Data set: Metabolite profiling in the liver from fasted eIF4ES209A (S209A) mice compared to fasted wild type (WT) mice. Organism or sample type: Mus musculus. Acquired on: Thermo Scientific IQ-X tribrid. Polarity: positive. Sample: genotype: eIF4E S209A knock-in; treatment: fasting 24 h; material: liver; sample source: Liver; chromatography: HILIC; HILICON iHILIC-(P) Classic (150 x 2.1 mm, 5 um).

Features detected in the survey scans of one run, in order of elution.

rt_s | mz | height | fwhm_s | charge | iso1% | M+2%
625 | 979.137 | 6.7e4 | 19 | - | - | -
625 | 189.114 | 6.6e4 | 90 | - | - | -
625 | 166.098 | 6.3e4 | 158 | - | - | -
625 | 940.253 | 5.8e4 | 17 | - | - | -
625 | 734.763 | 5.7e4 | 8 | - | - | -
625 | 117.102 | 5.4e4 | 27 | - | - | -
625 | 117.066 | 4.7e4 | 99 | - | - | -
625 | 143.082 | 4.1e4 | 98 | - | - | -
625 | 146.093 | 4.1e4 | 95 | - | - | -
625 | 224.151 | 4.0e4 | 103 | - | - | -
625 | 979.263 | 3.6e4 | 13 | - | - | -
625 | 271.167 | 3.6e4 | 87 | - | - | -
625 | 224.128 | 3.5e4 | 95 | - | - | -
625 | 173.071 | 3.1e4 | 19 | - | - | -
627 | 162.113 | 2.1e5 | 27 | - | - | -
627 | 388.191 | 1.5e5 | 17 | 1 | 25 | -
627 | 198.124 | 1.1e5 | 137 | - | - | -
627 | 783.579 | 1.0e5 | 8 | - | - | -
627 | 190.098 | 7.4e4 | 19 | - | - | -
627 | 810.666 | 7.1e4 | 8 | - | - | -
627 | 775.212 | 6.4e4 | 8 | - | - | -
627 | 84.044 | 6.2e4 | 88 | - | - | -
627 | 783.646 | 5.6e4 | 14 | - | - | -
627 | 979.222 | 5.0e4 | 38 | - | - | -
627 | 173.103 | 5.0e4 | 16 | - | - | -
627 | 839.689 | 4.8e4 | 32 | - | - | -
627 | 290.160 | 4.0e4 | 16 | - | - | -
627 | 289.178 | 3.9e4 | 96 | - | - | -
627 | 758.268 | 3.8e4 | 9 | - | - | -
627 | 315.159 | 3.4e4 | 36 | - | - | -
628 | 230.140 | 1.5e5 | 156 | 1 | 14 | -
628 | 132.077 | 1.4e5 | 46 | - | - | -
628 | 839.513 | 1.3e5 | 8 | - | - | -
628 | 100.112 | 1.1e5 | 156 | - | - | -
628 | 206.140 | 9.3e4 | 151 | - | - | -
628 | 904.129 | 7.9e4 | 28 | - | - | -
628 | 839.407 | 7.1e4 | 17 | - | - | -
628 | 810.425 | 6.3e4 | 43 | - | - | -
628 | 241.155 | 6.1e4 | 87 | - | - | -
628 | 187.108 | 5.2e4 | 93 | - | - | -
